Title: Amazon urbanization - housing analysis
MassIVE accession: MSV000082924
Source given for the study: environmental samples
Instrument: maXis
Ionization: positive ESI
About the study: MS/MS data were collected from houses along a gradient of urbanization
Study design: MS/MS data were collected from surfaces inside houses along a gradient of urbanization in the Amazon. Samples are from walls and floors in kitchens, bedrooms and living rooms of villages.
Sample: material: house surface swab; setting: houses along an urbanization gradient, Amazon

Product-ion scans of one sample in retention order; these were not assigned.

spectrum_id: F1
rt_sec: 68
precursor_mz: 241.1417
95.0896 | 50
99.0439 | 78
149.0960 | 57
155.0680 | 90
165.0979 | 52
183.1011 | 75
195.1356 | 63
222.2407 | 56
223.1279 | 61
241.1400 | 100

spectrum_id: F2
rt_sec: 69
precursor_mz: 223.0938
97.0263 | 28
109.0672 | 36
133.1011 | 27
164.0013 | 36
182.9759 | 36
187.0292 | 29
192.9921 | 28
200.0286 | 28
202.1062 | 40
223.0968 | 100

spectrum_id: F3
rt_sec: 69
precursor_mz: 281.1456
99.0459 | 11
125.1390 | 11
137.0799 | 13
151.1030 | 14
176.0684 | 11
194.1012 | 13
222.1192 | 11
236.1255 | 12
265.0278 | 11
281.1463 | 100

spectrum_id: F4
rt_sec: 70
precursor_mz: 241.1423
97.0648 | 35
99.0796 | 65
129.0927 | 36
157.0399 | 35
179.0708 | 35
181.0886 | 35
183.0987 | 76
196.0687 | 36
223.1901 | 34
241.1384 | 100

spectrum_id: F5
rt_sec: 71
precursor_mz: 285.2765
133.0209 | 39
139.1138 | 27
140.1014 | 29
171.1190 | 29
190.1279 | 27
207.1065 | 34
243.0564 | 33
249.1492 | 28
255.1217 | 29
285.2787 | 100

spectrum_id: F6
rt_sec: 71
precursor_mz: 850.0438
174.0021 | 24
227.9225 | 44
253.1124 | 30
360.0180 | 24
431.9471 | 26
612.1065 | 29
633.0636 | 30
655.9865 | 24
807.9949 | 100
850.0403 | 50

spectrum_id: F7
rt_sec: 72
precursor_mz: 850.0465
245.0460 | 32
570.4001 | 28
582.1064 | 35
583.9689 | 35
655.9762 | 30
675.7826 | 41
713.1329 | 32
808.0008 | 100
810.0236 | 28
850.0408 | 30

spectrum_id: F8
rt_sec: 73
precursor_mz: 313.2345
93.0687 | 35
169.0473 | 53
183.0934 | 39
197.0480 | 34
209.1185 | 36
211.0346 | 36
237.0191 | 33
285.0670 | 33
311.1406 | 36
313.2371 | 100

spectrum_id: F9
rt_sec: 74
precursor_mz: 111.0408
74.8846 | 3
83.0472 | 24
93.0668 | 24
96.0107 | 38
111.0434 | 100

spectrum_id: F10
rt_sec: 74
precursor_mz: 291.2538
87.0437 | 73
89.0592 | 100
128.0422 | 76
141.0889 | 76
158.0829 | 76
165.0876 | 72
202.0524 | 74
208.0533 | 90
209.0552 | 81
219.0543 | 77

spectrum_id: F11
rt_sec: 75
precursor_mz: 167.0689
79.9514 | 49
91.0582 | 49
123.0814 | 47
124.0095 | 44
142.9839 | 50
143.9964 | 62
147.0517 | 43
149.1008 | 47
153.0298 | 76
167.0671 | 100

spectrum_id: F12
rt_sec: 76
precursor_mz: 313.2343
91.0564 | 31
100.0456 | 27
127.1148 | 29
155.0704 | 26
191.0801 | 27
232.0891 | 27
238.1521 | 30
241.0385 | 26
251.1695 | 33
313.2335 | 100

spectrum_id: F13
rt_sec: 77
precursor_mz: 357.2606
135.0877 | 29
157.0836 | 34
183.1003 | 88
185.1173 | 28
197.0770 | 25
215.1497 | 26
223.0891 | 35
248.0457 | 25
317.0508 | 26
357.2632 | 100

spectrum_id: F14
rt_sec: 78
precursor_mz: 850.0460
208.9777 | 41
245.0054 | 32
279.2367 | 34
342.9451 | 38
495.1284 | 33
533.1677 | 33
675.9687 | 45
708.6060 | 39
807.9955 | 100
809.0026 | 67

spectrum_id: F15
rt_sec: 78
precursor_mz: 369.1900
130.1588 | 19
142.0801 | 19
181.0835 | 29
183.0995 | 100
185.0659 | 19
192.0762 | 34
199.0921 | 17
209.0803 | 25
221.0675 | 17
367.2102 | 20

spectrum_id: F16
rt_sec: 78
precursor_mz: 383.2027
182.0869 | 33
183.0986 | 75
192.0762 | 58
199.0894 | 53
200.1003 | 60
217.0757 | 37
223.0938 | 100
225.0263 | 34
363.1629 | 34
381.2184 | 45

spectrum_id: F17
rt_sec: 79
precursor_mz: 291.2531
85.0998 | 89
89.0585 | 100
111.0820 | 77
141.0937 | 59
144.0633 | 70
165.0698 | 68
180.0938 | 74
226.1192 | 68
245.0740 | 81
249.1052 | 62

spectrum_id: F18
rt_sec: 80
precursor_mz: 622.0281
193.0749 | 26
247.1417 | 25
346.1260 | 30
383.1228 | 31
417.1924 | 24
457.1526 | 23
465.0844 | 26
465.1690 | 30
539.9966 | 39
622.0268 | 100

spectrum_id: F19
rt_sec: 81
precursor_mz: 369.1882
166.0547 | 32
183.0973 | 100
194.0597 | 29
209.0763 | 77
210.0800 | 70
211.0593 | 36
211.0956 | 27
212.0991 | 27
223.0922 | 26
270.1335 | 30

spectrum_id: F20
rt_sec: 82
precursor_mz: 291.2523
83.0835 | 45
123.0441 | 41
151.1006 | 67
155.1077 | 45
157.0823 | 100
165.0545 | 39
191.1104 | 39
235.0302 | 47
235.0851 | 41
263.0764 | 41

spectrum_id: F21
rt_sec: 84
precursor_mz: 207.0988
107.0749 | 74
147.1137 | 90
153.0495 | 64
157.0672 | 66
176.0825 | 70
185.0497 | 85
186.0897 | 77
195.0579 | 76
197.0649 | 91
207.1003 | 100

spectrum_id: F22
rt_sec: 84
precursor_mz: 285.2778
85.0980 | 61
89.0660 | 67
158.0679 | 52
172.0981 | 54
176.9621 | 51
196.1144 | 54
230.0463 | 65
253.1155 | 54
272.7470 | 53
285.2800 | 100

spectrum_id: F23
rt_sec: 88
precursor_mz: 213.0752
97.1046 | 41
113.0984 | 36
135.1178 | 38
153.0526 | 51
166.0546 | 54
177.0572 | 36
180.0084 | 35
184.0720 | 38
195.0668 | 69
213.0757 | 100

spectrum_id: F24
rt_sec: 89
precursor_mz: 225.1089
114.0900 | 27
123.0770 | 15
127.0798 | 18
149.0960 | 22
159.9675 | 17
188.0637 | 15
195.0745 | 15
204.0439 | 18
209.1514 | 15
225.1099 | 100

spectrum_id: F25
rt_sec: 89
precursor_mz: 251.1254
81.0699 | 51
91.0545 | 43
95.0489 | 46
143.1081 | 48
166.0725 | 52
191.0187 | 45
192.0753 | 59
194.0900 | 43
212.0293 | 52
251.1237 | 100

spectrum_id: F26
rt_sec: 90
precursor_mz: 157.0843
95.0857 | 8
99.0420 | 8
106.9927 | 8
111.0758 | 11
112.0859 | 9
113.0625 | 9
117.0930 | 11
138.0198 | 10
139.0785 | 16
157.0849 | 100

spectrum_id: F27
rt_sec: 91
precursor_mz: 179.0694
133.0254 | 56
143.1034 | 100
147.0462 | 96
149.0657 | 60
150.0467 | 59
158.0480 | 57
159.0267 | 68
162.0949 | 57
164.9830 | 55
179.0689 | 66

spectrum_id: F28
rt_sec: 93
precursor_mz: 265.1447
123.1146 | 65
161.0840 | 67
180.0938 | 71
186.8172 | 71
205.1131 | 64
209.1329 | 64
219.1506 | 63
231.1372 | 70
234.0984 | 75
249.1447 | 100

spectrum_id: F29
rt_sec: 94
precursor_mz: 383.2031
183.1004 | 82
183.1535 | 27
192.0751 | 31
210.1116 | 19
223.0924 | 100
225.0699 | 36
225.1071 | 60
238.9983 | 21
252.0065 | 20
322.9562 | 24

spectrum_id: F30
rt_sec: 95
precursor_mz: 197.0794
133.0988 | 27
138.0920 | 28
151.0418 | 26
155.0758 | 24
176.0694 | 26
178.0719 | 32
179.0662 | 48
181.0836 | 25
190.0017 | 24
197.0795 | 100

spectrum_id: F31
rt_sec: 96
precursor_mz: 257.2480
141.0961 | 35
154.0942 | 33
157.0872 | 32
170.0622 | 33
171.0852 | 56
188.0856 | 36
199.1243 | 38
217.9644 | 33
241.1498 | 33
257.2470 | 100

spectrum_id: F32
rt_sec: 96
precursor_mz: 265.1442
76.0417 | 30
125.0945 | 33
160.0588 | 33
161.0715 | 30
178.0932 | 40
181.0823 | 35
205.0847 | 33
219.1526 | 34
232.0773 | 31
265.1472 | 100

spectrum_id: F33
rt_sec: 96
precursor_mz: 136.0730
81.0717 | 30
82.0142 | 29
89.0599 | 100
107.0852 | 30
109.0652 | 5
119.0459 | 37
119.0871 | 34
136.0763 | 59

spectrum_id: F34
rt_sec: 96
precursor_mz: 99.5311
98.9846 | 54
99.0416 | 75
99.0767 | 100

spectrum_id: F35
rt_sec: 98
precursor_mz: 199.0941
85.0668 | 73
136.9961 | 71
141.0512 | 100
171.0279 | 79
171.0851 | 86
174.9710 | 77
177.0890 | 80
178.0719 | 70
188.0692 | 70
190.9949 | 77

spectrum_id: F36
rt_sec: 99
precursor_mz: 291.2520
136.0739 | 75
139.0319 | 73
149.0281 | 81
151.0937 | 100
158.0764 | 68
166.0931 | 68
189.0274 | 75
204.1462 | 69
229.1516 | 67
273.1905 | 84

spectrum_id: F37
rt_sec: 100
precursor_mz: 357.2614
135.0809 | 19
183.1019 | 43
189.1286 | 19
195.0986 | 32
199.0968 | 18
225.0592 | 25
256.1578 | 20
262.1101 | 22
355.2774 | 61
357.2573 | 100

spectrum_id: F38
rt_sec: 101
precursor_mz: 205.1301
101.0583 | 61
123.0837 | 61
129.0453 | 73
137.0636 | 70
167.0707 | 66
169.0859 | 100
169.1250 | 75
174.0624 | 68
187.1003 | 75
188.0502 | 68

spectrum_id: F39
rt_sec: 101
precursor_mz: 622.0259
178.0640 | 21
199.0710 | 17
220.0029 | 17
270.9247 | 18
331.0230 | 17
421.2262 | 29
441.1138 | 16
540.0096 | 27
559.0430 | 17
622.0321 | 100

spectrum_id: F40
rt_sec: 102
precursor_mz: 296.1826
136.0762 | 20
161.0613 | 18
183.0988 | 100
187.0835 | 19
191.0334 | 23
218.1226 | 23
255.0389 | 18
256.0686 | 19
279.2034 | 19
279.2400 | 20

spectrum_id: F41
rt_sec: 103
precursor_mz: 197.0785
95.0508 | 70
102.0138 | 88
111.0841 | 72
138.1059 | 80
151.0376 | 100
155.0432 | 83
157.0274 | 66
157.0672 | 71
186.0164 | 70
197.0765 | 77

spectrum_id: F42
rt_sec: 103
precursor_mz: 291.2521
99.0419 | 56
107.0687 | 56
125.0945 | 74
131.0949 | 56
143.1024 | 56
151.0947 | 100
153.0938 | 57
202.0738 | 54
235.0545 | 62
249.1396 | 56

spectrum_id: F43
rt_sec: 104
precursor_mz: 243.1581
87.0827 | 35
107.1017 | 39
109.0444 | 41
121.1023 | 41
137.1013 | 35
139.0514 | 38
173.0827 | 39
176.0772 | 35
183.1000 | 100
207.1417 | 50

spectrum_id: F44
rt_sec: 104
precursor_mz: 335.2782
99.1191 | 52
101.0623 | 46
151.9717 | 48
182.0708 | 49
195.1270 | 47
212.0409 | 47
223.0938 | 67
270.0255 | 49
273.1970 | 60
335.2803 | 100

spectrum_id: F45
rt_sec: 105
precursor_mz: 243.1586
115.0369 | 27
155.0729 | 54
179.1453 | 26
181.0530 | 33
181.0880 | 26
183.0991 | 100
189.1285 | 38
207.0693 | 30
207.1390 | 43
227.0588 | 27

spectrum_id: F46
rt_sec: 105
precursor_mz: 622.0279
159.1069 | 23
215.0798 | 23
226.9749 | 23
295.1506 | 25
419.0501 | 25
421.2428 | 25
426.0298 | 24
475.9995 | 23
561.2072 | 25
622.0284 | 100

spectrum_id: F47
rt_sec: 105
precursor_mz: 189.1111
87.0426 | 68
107.0864 | 52
122.0470 | 34
130.0839 | 100
137.0566 | 28
147.9693 | 31
165.9820 | 52
167.9800 | 77
171.1059 | 33
179.1692 | 30

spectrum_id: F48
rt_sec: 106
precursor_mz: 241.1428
95.0857 | 67
98.0650 | 65
109.0962 | 57
111.0799 | 54
181.0876 | 62
194.1066 | 57
201.1830 | 66
205.1235 | 82
210.1086 | 64
241.1433 | 100

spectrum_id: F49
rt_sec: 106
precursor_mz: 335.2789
133.0551 | 41
133.0944 | 41
155.1174 | 38
174.1488 | 47
185.1876 | 43
243.0954 | 38
271.0947 | 43
291.2019 | 40
317.1165 | 39
333.2039 | 100

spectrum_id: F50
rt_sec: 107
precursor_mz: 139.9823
95.0469 | 29
97.0642 | 81
98.0669 | 29
109.0443 | 30
113.0960 | 30
121.9723 | 29
123.0461 | 35
125.9698 | 30
136.0182 | 34
139.9808 | 100

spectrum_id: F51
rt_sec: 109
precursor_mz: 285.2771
97.0635 | 28
122.0360 | 24
167.0397 | 25
196.1895 | 25
209.1141 | 26
212.0553 | 26
224.1295 | 25
240.1474 | 26
259.0709 | 25
285.2766 | 100

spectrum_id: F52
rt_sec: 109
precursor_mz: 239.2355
99.0439 | 77
99.1151 | 79
129.0882 | 77
133.0863 | 77
153.0888 | 74
159.0316 | 96
163.0708 | 73
181.0820 | 77
207.0566 | 100
209.0294 | 74

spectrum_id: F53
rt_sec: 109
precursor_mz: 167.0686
94.0398 | 53
121.1022 | 53
125.0522 | 54
125.9854 | 80
135.1178 | 53
139.1100 | 60
139.9907 | 72
144.9617 | 100
164.0420 | 58
167.0677 | 80

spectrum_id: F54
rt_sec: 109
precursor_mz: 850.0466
155.0036 | 19
271.9366 | 21
319.9193 | 15
387.3954 | 20
607.0112 | 17
708.6271 | 17
808.0033 | 100
809.0000 | 33
847.2385 | 15
850.0465 | 30

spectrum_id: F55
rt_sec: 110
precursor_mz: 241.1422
113.1196 | 39
139.1147 | 43
155.0779 | 45
183.0984 | 61
196.0865 | 48
207.1378 | 42
218.1050 | 41
224.1199 | 39
239.1503 | 40
241.1404 | 100

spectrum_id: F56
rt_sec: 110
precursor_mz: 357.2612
155.0704 | 28
181.0869 | 39
183.1008 | 100
187.0618 | 27
193.0749 | 25
199.0704 | 29
292.1561 | 27
317.0492 | 27
355.2762 | 28
357.2612 | 86

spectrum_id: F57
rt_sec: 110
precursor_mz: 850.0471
250.9221 | 24
283.1304 | 22
311.9758 | 25
389.9980 | 21
546.9117 | 20
563.9615 | 25
634.1642 | 27
807.9988 | 100
809.0053 | 24
809.9825 | 26

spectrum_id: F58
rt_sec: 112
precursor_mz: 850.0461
143.1033 | 23
292.9109 | 23
317.9422 | 21
320.9087 | 22
340.9196 | 23
349.0392 | 29
483.0251 | 29
807.9985 | 100
808.9906 | 28
850.0511 | 47

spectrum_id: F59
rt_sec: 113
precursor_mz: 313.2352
121.1373 | 16
150.0637 | 17
157.0822 | 20
177.0387 | 16
181.1037 | 17
201.1576 | 18
204.1462 | 16
228.1175 | 16
252.1170 | 16
313.2328 | 100

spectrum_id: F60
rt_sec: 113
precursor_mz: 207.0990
109.0660 | 78
118.0501 | 74
125.0989 | 74
149.0984 | 100
160.0612 | 72
162.0063 | 74
179.0415 | 81
189.1124 | 74
201.0421 | 78
207.0980 | 96

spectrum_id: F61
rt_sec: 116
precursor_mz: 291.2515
89.0614 | 100
108.0626 | 44
123.0396 | 39
151.0925 | 66
165.0545 | 59
166.0572 | 39
172.0955 | 44
178.1197 | 38
209.0323 | 38
248.0771 | 42

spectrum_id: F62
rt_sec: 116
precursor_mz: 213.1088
111.1156 | 59
121.1066 | 53
136.0461 | 52
153.0943 | 49
181.0850 | 66
182.0708 | 52
192.9838 | 51
194.0485 | 55
195.0995 | 100
213.1099 | 89

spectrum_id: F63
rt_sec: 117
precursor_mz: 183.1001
95.0489 | 15
97.9686 | 17
125.0617 | 12
137.0962 | 13
141.9574 | 29
155.0700 | 20
156.1398 | 15
159.9674 | 18
165.0914 | 21
183.0994 | 100

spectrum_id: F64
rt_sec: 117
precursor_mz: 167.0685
97.0283 | 39
98.9569 | 41
125.9873 | 48
135.0231 | 39
136.0484 | 38
145.0673 | 43
149.1060 | 38
149.9655 | 48
151.0786 | 39
167.0657 | 100

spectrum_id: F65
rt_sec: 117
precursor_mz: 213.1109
109.0661 | 50
116.0520 | 50
125.9880 | 50
127.0432 | 61
133.1103 | 58
149.0953 | 74
174.0703 | 55
195.1218 | 52
195.1534 | 51
213.1111 | 100

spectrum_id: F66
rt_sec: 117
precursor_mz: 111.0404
102.0340 | 100

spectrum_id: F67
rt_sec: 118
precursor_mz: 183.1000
95.0877 | 9
97.0635 | 9
97.9695 | 28
125.0570 | 16
139.0304 | 10
141.9629 | 21
155.0702 | 13
159.9695 | 33
165.0925 | 15
183.0988 | 100

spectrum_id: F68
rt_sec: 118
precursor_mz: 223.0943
105.0677 | 15
135.9928 | 16
140.0590 | 17
147.0857 | 16
149.0209 | 15
169.1018 | 16
185.0607 | 17
189.1669 | 20
194.9414 | 16
223.0954 | 100

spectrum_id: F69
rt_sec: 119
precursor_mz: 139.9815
93.0343 | 33
95.0887 | 43
97.0652 | 60
98.9557 | 54
113.9649 | 25
116.0285 | 25
116.9685 | 38
121.0258 | 53
129.0453 | 25
139.9828 | 100

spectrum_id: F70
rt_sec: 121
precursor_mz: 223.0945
91.0583 | 21
133.0666 | 24
137.0962 | 23
189.1285 | 16
192.0542 | 22
199.0962 | 19
207.1396 | 22
219.0632 | 21
220.0382 | 20
223.0956 | 100

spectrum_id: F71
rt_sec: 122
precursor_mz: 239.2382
95.0837 | 76
107.0872 | 66
134.0919 | 61
153.0495 | 61
170.0569 | 63
172.9964 | 58
175.0341 | 67
181.0831 | 100
205.1188 | 61
220.1031 | 60

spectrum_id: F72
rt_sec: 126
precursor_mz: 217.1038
119.0892 | 49
141.0896 | 95
154.0941 | 51
157.0971 | 49
173.0853 | 56
180.1124 | 49
181.0822 | 66
183.0991 | 100
197.0229 | 52
217.1019 | 68

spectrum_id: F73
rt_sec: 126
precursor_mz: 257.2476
95.0876 | 19
103.0800 | 18
104.1067 | 19
111.0443 | 19
121.1001 | 26
165.0902 | 19
210.0395 | 20
228.0665 | 19
233.0380 | 21
257.2480 | 100

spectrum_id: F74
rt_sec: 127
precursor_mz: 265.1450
85.0301 | 24
99.0439 | 19
105.0745 | 26
165.0085 | 30
167.0424 | 19
177.0943 | 19
187.0836 | 19
219.1528 | 32
243.0769 | 20
265.1477 | 100

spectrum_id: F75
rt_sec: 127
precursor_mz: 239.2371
85.0998 | 54
117.0694 | 74
119.0523 | 60
126.0457 | 100
133.0843 | 49
176.0746 | 44
177.1190 | 42
202.0468 | 40
223.0934 | 51
239.2369 | 42

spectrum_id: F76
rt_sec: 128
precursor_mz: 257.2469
122.0691 | 26
149.1325 | 38
165.0903 | 30
169.0836 | 27
205.0620 | 25
207.0625 | 28
222.1401 | 25
222.9349 | 29
253.1283 | 31
257.2451 | 100

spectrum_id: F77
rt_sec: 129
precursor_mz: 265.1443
103.0425 | 100
128.9844 | 68
139.1101 | 70
163.1115 | 72
167.1057 | 72
184.9471 | 87
205.1417 | 97
207.0996 | 98
211.1503 | 71
237.1440 | 73

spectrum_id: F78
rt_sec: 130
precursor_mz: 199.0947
99.0440 | 62
140.0440 | 36
155.0736 | 30
156.1443 | 41
164.0803 | 28
165.0888 | 33
181.0879 | 47
182.0896 | 31
188.1238 | 32
199.0953 | 100

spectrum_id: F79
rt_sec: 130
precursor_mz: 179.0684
94.0553 | 45
97.9903 | 35
142.9988 | 37
143.1081 | 38
146.0387 | 33
147.0423 | 32
158.0855 | 43
161.0570 | 53
169.1172 | 43
179.0692 | 100

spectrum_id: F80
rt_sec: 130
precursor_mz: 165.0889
97.9942 | 50
98.0749 | 54
115.0071 | 55
124.0893 | 59
139.9931 | 48
140.9805 | 54
144.0014 | 61
145.0769 | 59
151.0395 | 54
165.0891 | 100

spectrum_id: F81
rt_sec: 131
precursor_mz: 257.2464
81.9423 | 26
85.1017 | 42
89.0566 | 26
97.0303 | 29
103.0869 | 26
135.1225 | 24
161.0967 | 24
223.0981 | 24
251.0293 | 27
257.2463 | 100

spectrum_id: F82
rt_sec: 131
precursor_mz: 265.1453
191.1106 | 16
219.1493 | 26
222.1371 | 17
223.0447 | 18
227.1368 | 14
229.0735 | 14
247.1112 | 14
249.1539 | 14
249.1594 | 19
265.1491 | 100

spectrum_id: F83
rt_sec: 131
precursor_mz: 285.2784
135.1202 | 74
150.1052 | 89
155.0359 | 81
189.0685 | 88
206.1223 | 76
225.2197 | 76
247.1199 | 75
266.0192 | 76
267.1617 | 78
285.2763 | 100

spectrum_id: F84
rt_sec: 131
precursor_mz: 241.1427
98.9557 | 53
132.0413 | 58
151.0810 | 68
153.0914 | 100
168.1156 | 61
181.0533 | 52
181.0864 | 52
210.0684 | 53
225.1548 | 57
241.1447 | 83

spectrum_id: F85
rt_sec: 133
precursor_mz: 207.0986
121.0695 | 90
121.0995 | 67
133.1034 | 69
138.0359 | 79
149.1002 | 74
160.9958 | 81
166.1161 | 86
167.0758 | 83
177.0573 | 69
187.0999 | 100

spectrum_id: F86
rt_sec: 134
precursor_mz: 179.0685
117.0521 | 44
119.0501 | 100
137.9658 | 61
143.0065 | 44
143.1033 | 60
147.0494 | 42
157.1295 | 49
161.0613 | 97
162.1176 | 43
179.0684 | 90

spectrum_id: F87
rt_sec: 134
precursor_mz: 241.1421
99.0419 | 39
127.0767 | 41
131.1086 | 40
141.1291 | 35
155.1051 | 36
165.1004 | 36
183.0990 | 41
186.0706 | 36
223.1311 | 100
241.1399 | 71

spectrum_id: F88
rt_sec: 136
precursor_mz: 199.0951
124.0494 | 52
126.9536 | 51
127.1104 | 52
135.0809 | 52
140.0547 | 57
155.0719 | 77
166.0342 | 56
181.0862 | 100
181.1332 | 51
199.0989 | 51

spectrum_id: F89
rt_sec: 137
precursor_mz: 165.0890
84.9575 | 100
95.0489 | 52
109.0984 | 43
119.0860 | 43
123.0793 | 40
124.9923 | 61
134.0662 | 52
146.0507 | 54
147.0784 | 48
152.0453 | 44

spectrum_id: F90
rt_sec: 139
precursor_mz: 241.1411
97.0715 | 40
101.0591 | 32
117.0394 | 34
125.0990 | 34
143.1058 | 33
181.0851 | 48
197.0846 | 62
207.1455 | 38
225.0773 | 35
241.1419 | 100

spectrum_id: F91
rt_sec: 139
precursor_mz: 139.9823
81.0718 | 38
95.0886 | 26
97.0617 | 46
98.0609 | 23
99.0796 | 22
121.0661 | 25
123.0772 | 22
124.0318 | 22
126.0436 | 27
139.9827 | 100

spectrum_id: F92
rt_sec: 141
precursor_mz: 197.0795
125.0590 | 47
134.0454 | 60
140.0533 | 64
151.0363 | 100
154.9666 | 50
155.0730 | 61
166.0675 | 48
179.0698 | 72
181.0830 | 70
197.0820 | 59

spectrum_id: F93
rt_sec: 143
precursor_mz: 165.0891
109.0984 | 43
111.0434 | 45
117.0823 | 50
123.0808 | 100
124.0838 | 47
125.9855 | 67
133.0369 | 62
147.0770 | 44
149.0233 | 45
165.0902 | 66

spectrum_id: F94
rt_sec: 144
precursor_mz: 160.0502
90.9502 | 13
95.0857 | 10
97.0636 | 19
113.0625 | 10
127.0745 | 10
139.0163 | 10
141.0911 | 28
143.1129 | 10
150.0564 | 11
160.0511 | 100

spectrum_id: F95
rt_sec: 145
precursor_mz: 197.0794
77.0401 | 43
95.0508 | 33
99.0756 | 33
151.0409 | 98
151.0785 | 35
155.0667 | 57
170.0595 | 37
175.0631 | 34
181.0871 | 59
197.0774 | 100

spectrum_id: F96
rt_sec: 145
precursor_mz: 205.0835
85.0320 | 19
95.0825 | 28
115.0775 | 18
123.0787 | 27
130.0862 | 44
147.0428 | 20
149.0960 | 16
151.0746 | 29
187.0961 | 35
205.0806 | 100

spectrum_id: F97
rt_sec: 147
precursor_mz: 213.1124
105.0725 | 29
109.0630 | 31
155.1039 | 52
169.0858 | 46
189.0738 | 32
195.0612 | 30
195.1022 | 100
195.1365 | 61
197.0425 | 29
213.1094 | 56

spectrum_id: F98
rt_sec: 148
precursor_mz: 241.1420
99.0460 | 28
119.0870 | 27
125.0951 | 28
153.0874 | 24
174.0938 | 17
181.0849 | 17
197.0826 | 19
207.1402 | 23
225.1494 | 27
241.1407 | 100

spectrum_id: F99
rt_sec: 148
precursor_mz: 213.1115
107.0852 | 65
153.0151 | 50
166.0828 | 56
167.1093 | 69
177.0903 | 60
177.1297 | 69
195.0988 | 100
197.1151 | 69
202.0694 | 50
213.1146 | 54

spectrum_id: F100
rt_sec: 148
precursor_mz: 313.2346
200.0876 | 25
207.1510 | 26
217.1196 | 24
228.0995 | 21
241.1281 | 25
244.1194 | 26
254.0747 | 21
275.1985 | 22
298.1535 | 28
313.2341 | 100

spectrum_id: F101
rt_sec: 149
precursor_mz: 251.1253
141.0655 | 11
189.0493 | 18
191.0693 | 19
191.1737 | 13
195.0469 | 12
207.1311 | 12
215.1470 | 17
218.0629 | 12
219.0652 | 21
251.1252 | 100

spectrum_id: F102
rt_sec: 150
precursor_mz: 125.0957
79.0546 | 17
81.0718 | 52
92.0303 | 21
94.9811 | 33
95.0858 | 54
97.0656 | 36
97.1028 | 32
107.0830 | 53
108.0792 | 39
125.0925 | 100

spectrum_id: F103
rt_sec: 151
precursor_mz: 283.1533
89.0597 | 23
111.1177 | 12
133.0842 | 12
139.0843 | 12
173.0618 | 14
177.1113 | 22
205.1184 | 13
265.1472 | 26
267.1215 | 17
283.1506 | 100

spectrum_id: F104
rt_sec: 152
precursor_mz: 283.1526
113.0583 | 20
125.0589 | 21
129.0543 | 18
133.0851 | 18
147.0828 | 19
177.1137 | 35
223.0901 | 17
228.0605 | 21
265.1411 | 23
283.1508 | 100

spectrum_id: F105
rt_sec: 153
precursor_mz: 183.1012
93.0694 | 10
123.0423 | 16
123.0793 | 15
125.0592 | 12
137.0945 | 13
155.0710 | 17
156.1394 | 10
159.9690 | 11
165.0905 | 31
183.1013 | 100

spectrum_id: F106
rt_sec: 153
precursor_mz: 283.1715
89.0604 | 41
121.1001 | 31
123.0793 | 31
125.0611 | 46
133.0873 | 77
143.1057 | 42
177.1146 | 73
265.1431 | 100
266.0922 | 39
281.1320 | 34

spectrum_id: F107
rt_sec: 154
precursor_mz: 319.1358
167.0732 | 5
182.0601 | 8
192.0790 | 5
197.0833 | 6
205.0818 | 6
209.0829 | 6
228.0965 | 8
261.1281 | 9
303.1405 | 13
319.1367 | 100

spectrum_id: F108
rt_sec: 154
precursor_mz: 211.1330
95.0460 | 34
99.0443 | 35
125.9864 | 47
127.0813 | 40
153.0946 | 35
169.1264 | 47
193.1189 | 51
203.0031 | 39
209.0726 | 46
211.1358 | 100

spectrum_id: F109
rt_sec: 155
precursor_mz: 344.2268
89.0575 | 19
95.0469 | 19
133.0854 | 31
153.0536 | 19
177.1092 | 22
181.0462 | 34
185.0801 | 68
257.0644 | 14
263.1101 | 21
327.2029 | 100

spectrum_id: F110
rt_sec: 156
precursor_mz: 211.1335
95.0850 | 36
99.0432 | 29
109.0647 | 20
123.0453 | 24
151.1113 | 29
153.0915 | 33
155.0698 | 27
169.1239 | 24
195.1013 | 30
211.1369 | 100

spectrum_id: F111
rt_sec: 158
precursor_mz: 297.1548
89.0581 | 66
103.0380 | 100
133.0844 | 43
149.0572 | 53
149.0985 | 42
155.1077 | 37
175.1089 | 45
191.1069 | 50
195.1256 | 50
290.0702 | 38

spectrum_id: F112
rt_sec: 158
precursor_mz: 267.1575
127.0342 | 17
189.1286 | 16
191.1054 | 36
202.0978 | 14
209.1113 | 16
245.0367 | 19
249.1151 | 35
249.1439 | 28
265.1558 | 16
267.1565 | 100

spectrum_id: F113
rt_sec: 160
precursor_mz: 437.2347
187.0700 | 5
193.0833 | 3
194.0707 | 4
209.0766 | 5
239.1289 | 4
251.1261 | 27
255.1216 | 5
293.6907 | 3
391.1533 | 4
437.2355 | 100

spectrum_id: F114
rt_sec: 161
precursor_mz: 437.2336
167.0716 | 5
197.1180 | 4
209.0763 | 7
223.0900 | 4
238.1062 | 3
241.1019 | 3
251.1247 | 18
252.1237 | 5
253.1402 | 4
437.2357 | 100

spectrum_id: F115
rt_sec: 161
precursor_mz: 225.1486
99.0449 | 35
141.0914 | 27
150.1003 | 28
165.1260 | 38
167.1441 | 32
181.0823 | 40
189.1268 | 27
207.1384 | 100
209.1600 | 34
225.1513 | 59

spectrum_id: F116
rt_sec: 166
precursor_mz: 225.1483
109.1012 | 57
121.1033 | 56
123.1164 | 100
155.0687 | 60
165.0883 | 53
207.1013 | 53
207.1370 | 96
209.1154 | 53
209.1545 | 78
225.1508 | 84

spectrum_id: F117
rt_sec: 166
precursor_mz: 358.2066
159.0392 | 68
165.0924 | 65
181.0545 | 61
181.1304 | 65
183.0969 | 78
187.0944 | 58
239.1503 | 77
269.1442 | 58
339.1255 | 66
341.1824 | 100

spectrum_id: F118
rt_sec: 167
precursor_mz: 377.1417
89.0566 | 7
192.0983 | 6
207.0642 | 10
227.0918 | 6
264.0992 | 7
299.1430 | 7
299.1877 | 6
319.1352 | 14
333.1387 | 7
377.1416 | 100
